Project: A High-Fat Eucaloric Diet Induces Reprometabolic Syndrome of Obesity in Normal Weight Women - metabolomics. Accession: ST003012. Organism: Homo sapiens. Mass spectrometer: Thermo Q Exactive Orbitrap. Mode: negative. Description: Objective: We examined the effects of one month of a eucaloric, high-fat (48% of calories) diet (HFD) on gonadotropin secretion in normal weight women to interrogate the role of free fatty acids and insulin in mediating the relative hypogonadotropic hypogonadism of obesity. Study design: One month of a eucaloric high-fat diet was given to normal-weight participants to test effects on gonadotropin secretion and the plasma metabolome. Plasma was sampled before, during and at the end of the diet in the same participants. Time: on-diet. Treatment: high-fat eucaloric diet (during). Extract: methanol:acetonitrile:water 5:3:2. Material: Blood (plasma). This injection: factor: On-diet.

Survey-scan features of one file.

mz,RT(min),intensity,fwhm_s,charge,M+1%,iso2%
368.847,1.62,1.5e4,2,-,-,-
102.961,1.62,1.4e4,4,-,-,-
278.930,1.62,1.4e4,5,-,-,-
145.097,1.62,2.5e5,17,1,6,-
234.924,1.62,2.2e5,5,-,-,-
100.963,1.62,2.1e5,5,-,-,-
250.898,1.62,1.9e5,4,-,-,-
144.953,1.62,1.5e5,4,-,-,-
200.889,1.62,9.7e4,4,-,-,-
232.925,1.62,5.9e4,9,-,-,-
266.872,1.62,5.8e4,3,-,-,-
330.891,1.62,4.1e4,4,-,-,-
290.891,1.62,4.0e4,4,-,-,-
262.904,1.62,3.7e4,4,-,-,-
180.939,1.62,3.1e4,4,-,-,-
350.834,1.62,3.1e4,3,-,-,-
252.896,1.62,3.0e4,4,-,-,-
290.860,1.62,2.8e4,5,-,-,-
346.865,1.62,2.8e4,3,-,-,-
306.865,1.62,2.6e4,3,-,-,-
123.979,1.62,2.6e4,5,-,-,-
408.868,1.62,2.1e4,3,-,-,-
374.852,1.62,2.1e4,3,-,-,-
120.926,1.62,1.6e4,3,-,-,-
300.859,1.62,1.5e4,2,-,-,-
257.066,1.63,5.8e4,6,-,-,-
216.898,1.63,5.0e4,3,-,-,-
222.903,1.63,4.4e4,4,-,-,-
284.886,1.63,4.2e4,3,-,-,-
340.880,1.63,3.5e4,4,-,-,-
246.929,1.63,3.5e4,5,-,-,-
238.846,1.63,2.4e4,3,-,-,-
358.878,1.63,2.3e4,4,-,-,-
264.914,1.63,2.0e4,4,-,-,-
268.912,1.64,2.1e4,5,-,-,-
294.875,1.65,2.3e4,3,-,-,-
164.956,1.65,1.5e4,6,-,-,-
384.874,1.65,1.5e4,4,-,-,-
279.048,1.65,1.3e4,3,-,-,-
241.092,1.65,1.4e5,9,-,-,-
256.919,1.65,1.1e5,5,-,-,-
200.923,1.65,1.0e5,4,-,-,-
222.872,1.65,9.2e4,6,-,-,-
206.928,1.65,8.0e4,6,-,-,-
116.958,1.65,6.7e4,5,-,-,-
150.946,1.65,6.3e4,5,-,-,-
210.913,1.65,5.7e4,6,-,-,-
166.936,1.65,4.7e4,4,-,-,-
230.955,1.65,4.1e4,14,-,-,-
324.907,1.65,3.7e4,5,-,-,-
154.883,1.65,3.5e4,7,-,-,-
274.917,1.65,3.3e4,5,-,-,-
132.029,1.65,3.3e4,9,-,-,-
192.957,1.65,3.3e4,6,-,-,-
172.928,1.65,3.2e4,5,-,-,-
316.886,1.65,2.9e4,5,-,-,-
160.948,1.65,2.9e4,4,-,-,-
278.901,1.65,2.9e4,5,-,-,-
220.887,1.65,2.9e4,3,-,-,-
248.940,1.65,2.5e4,7,-,-,-
99.027,1.65,2.4e4,10,-,-,-
325.054,1.65,2.4e4,6,-,-,-
216.918,1.65,2.3e4,2,-,-,-
144.975,1.65,2.3e4,5,-,-,-
194.936,1.65,2.1e4,3,-,-,-
131.045,1.65,2.1e4,8,-,-,-
179.941,1.65,2.0e4,4,-,-,-
156.000,1.65,2.0e4,9,-,-,-
272.901,1.65,2.0e4,3,-,-,-
288.875,1.65,1.9e4,3,-,-,-
309.080,1.65,1.8e4,5,-,-,-
272.821,1.65,1.7e4,7,-,-,-
270.935,1.65,1.6e4,5,-,-,-
216.884,1.65,1.5e4,3,-,-,-
346.889,1.65,1.5e4,3,-,-,-
258.917,1.65,1.4e4,3,-,-,-
258.942,1.65,1.4e4,3,-,-,-
172.894,1.65,1.4e4,4,-,-,-
214.939,1.65,1.3e4,3,-,-,-
348.998,1.65,1.3e4,6,-,-,-
76.987,1.66,1.8e5,12,-,-,-
88.987,1.66,1.2e5,5,-,-,-
131.081,1.66,1.2e5,12,-,-,-
88.003,1.66,8.8e4,11,-,-,-
90.018,1.66,7.7e4,8,-,-,-
117.029,1.66,3.2e4,11,-,-,-
204.913,1.66,2.8e4,5,-,-,-
175.072,1.66,2.8e4,12,-,-,-
194.876,1.66,2.5e4,6,-,-,-
118.013,1.66,1.8e4,6,-,-,-
302.925,1.66,1.7e4,5,-,-,-
112.014,1.66,1.7e4,6,-,-,-
131.034,1.66,1.5e4,7,-,-,-
225.061,1.66,1.3e4,4,-,-,-
100.998,1.67,1.0e5,2,-,-,-
97.003,1.67,3.7e4,9,-,-,-
168.972,1.67,2.0e4,6,-,-,-
159.113,1.67,1.9e4,7,-,-,-
115.000,1.67,1.4e4,3,-,-,-
118.926,1.68,2.2e5,6,-,-,-
